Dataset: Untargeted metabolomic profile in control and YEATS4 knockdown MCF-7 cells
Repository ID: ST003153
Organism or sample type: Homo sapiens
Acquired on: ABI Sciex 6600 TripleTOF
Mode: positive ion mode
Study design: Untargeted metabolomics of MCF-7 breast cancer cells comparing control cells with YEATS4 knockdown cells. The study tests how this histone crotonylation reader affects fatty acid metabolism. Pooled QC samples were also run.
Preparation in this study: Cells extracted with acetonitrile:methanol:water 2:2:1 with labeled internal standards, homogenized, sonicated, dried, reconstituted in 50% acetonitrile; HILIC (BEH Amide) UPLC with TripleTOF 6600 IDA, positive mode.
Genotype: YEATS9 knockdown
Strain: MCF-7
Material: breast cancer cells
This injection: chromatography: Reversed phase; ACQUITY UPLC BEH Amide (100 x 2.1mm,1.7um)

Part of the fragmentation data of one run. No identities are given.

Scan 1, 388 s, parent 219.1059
1) 44.051,31
2) 57.044,8
3) 70.067,16
4) 71.045,8
5) 82.069,16
6) 84.048,100
7) 85.033,16
8) 86.038,8
9) 88.044,8
10) 98.982,16
11) 102.062,16
12) 110.060,8
13) 125.002,8
14) 126.828,8
15) 130.053,31
16) 145.079,8
17) 148.068,16
18) 156.074,8

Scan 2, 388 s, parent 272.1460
1) 58.898,8
2) 60.057,25
3) 70.066,100
4) 75.028,42
5) 78.986,8
6) 109.071,8
7) 110.078,8
8) 112.089,33
9) 116.074,42
10) 125.074,17
11) 153.074,25
12) 168.012,33
13) 169.067,17
14) 175.126,25
15) 178.992,25
16) 195.085,42
17) 197.122,17
18) 213.104,17

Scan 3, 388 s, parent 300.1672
1) 70.067,100
2) 85.043,4
3) 86.060,9
4) 89.065,4
5) 93.073,4
6) 95.132,4
7) 98.065,9
8) 111.071,4
9) 112.083,4
10) 116.074,4
11) 125.093,4
12) 126.060,4
13) 130.939,4
14) 133.085,4
15) 135.048,4
16) 139.115,4
17) 140.077,4
18) 203.110,32

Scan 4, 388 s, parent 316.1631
1) 49.981,3
2) 63.025,3
3) 70.067,100
4) 81.072,7
5) 83.090,3
6) 84.047,7
7) 86.100,3
8) 95.066,3
9) 102.056,10
10) 109.107,3
11) 113.999,3
12) 116.077,7
13) 126.063,3
14) 138.071,7
15) 199.114,17
16) 201.096,7
17) 245.121,7
18) 245.239,7

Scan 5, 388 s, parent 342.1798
1) 70.066,100
2) 71.052,11
3) 85.063,11
4) 86.086,11
5) 89.931,11
6) 97.006,11
7) 99.055,11
8) 102.058,11
9) 110.075,56
10) 116.074,22
11) 124.944,11
12) 126.055,22
13) 140.853,11
14) 147.083,11
15) 152.191,11
16) 199.116,22
17) 227.103,22
18) 245.134,34

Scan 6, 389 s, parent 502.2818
1) 41.997,6
2) 70.064,13
3) 70.977,6
4) 92.129,6
5) 98.894,6
6) 107.876,6
7) 114.090,6
8) 114.878,6
9) 127.957,6
10) 133.089,6
11) 165.011,6
12) 166.183,6
13) 258.066,13
14) 274.268,13
15) 324.025,13
16) 368.046,13
17) 415.187,13
18) 502.277,100

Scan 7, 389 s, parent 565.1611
1) 46.938,67
2) 140.023,67
3) 141.045,33
4) 147.075,33
5) 183.027,33
6) 185.046,67
7) 201.229,33
8) 210.188,33
9) 211.033,33
10) 213.038,33
11) 220.049,33
12) 235.022,33
13) 240.073,33
14) 240.766,33
15) 361.096,67
16) 436.114,100
17) 490.143,67
18) 502.296,67

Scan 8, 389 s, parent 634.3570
1) 70.068,100
2) 84.945,50
3) 120.067,50
4) 168.017,50
5) 212.143,50
6) 213.131,50
7) 254.055,50
8) 258.125,100
9) 270.228,50
10) 270.885,50
11) 272.284,50
12) 285.869,50
13) 309.313,50
14) 334.686,50
15) 338.300,50
16) 348.176,50
17) 565.108,100
18) 607.350,100

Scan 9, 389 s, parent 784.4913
1) 89.010,25
2) 98.024,25
3) 120.083,25
4) 128.863,25
5) 142.063,25
6) 170.800,25
7) 198.848,25
8) 199.834,25
9) 213.110,25
10) 214.164,25
11) 227.105,25
12) 240.140,25
13) 248.195,25
14) 253.965,25
15) 275.745,25
16) 299.778,50
17) 315.179,25
18) 634.361,100

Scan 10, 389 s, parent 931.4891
1) 41.964,7
2) 48.965,7
3) 81.921,7
4) 139.864,7
5) 202.105,7
6) 244.290,7
7) 247.136,7
8) 274.221,7
9) 278.738,7
10) 289.311,7
11) 301.674,7
12) 306.052,7
13) 307.317,7
14) 385.227,14
15) 784.492,35
16) 784.882,14
17) 856.423,14
18) 931.491,100

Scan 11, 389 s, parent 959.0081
1) 176.972,6
2) 181.891,6
3) 198.165,6
4) 237.842,6
5) 303.858,6
6) 330.079,6
7) 379.073,6
8) 397.171,6
9) 410.717,6
10) 477.086,6
11) 489.767,6
12) 549.239,6
13) 568.652,6
14) 632.285,6
15) 662.086,6
16) 683.097,6
17) 931.487,17
18) 959.001,100

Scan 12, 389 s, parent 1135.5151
1) 121.929,2
2) 147.158,2
3) 154.116,2
4) 263.283,2
5) 330.314,2
6) 356.780,2
7) 440.978,2
8) 477.380,2
9) 485.757,2
10) 528.724,2
11) 579.359,2
12) 586.297,2
13) 713.020,2
14) 804.130,2
15) 958.853,4
16) 959.022,11
17) 959.475,4
18) 1135.505,100
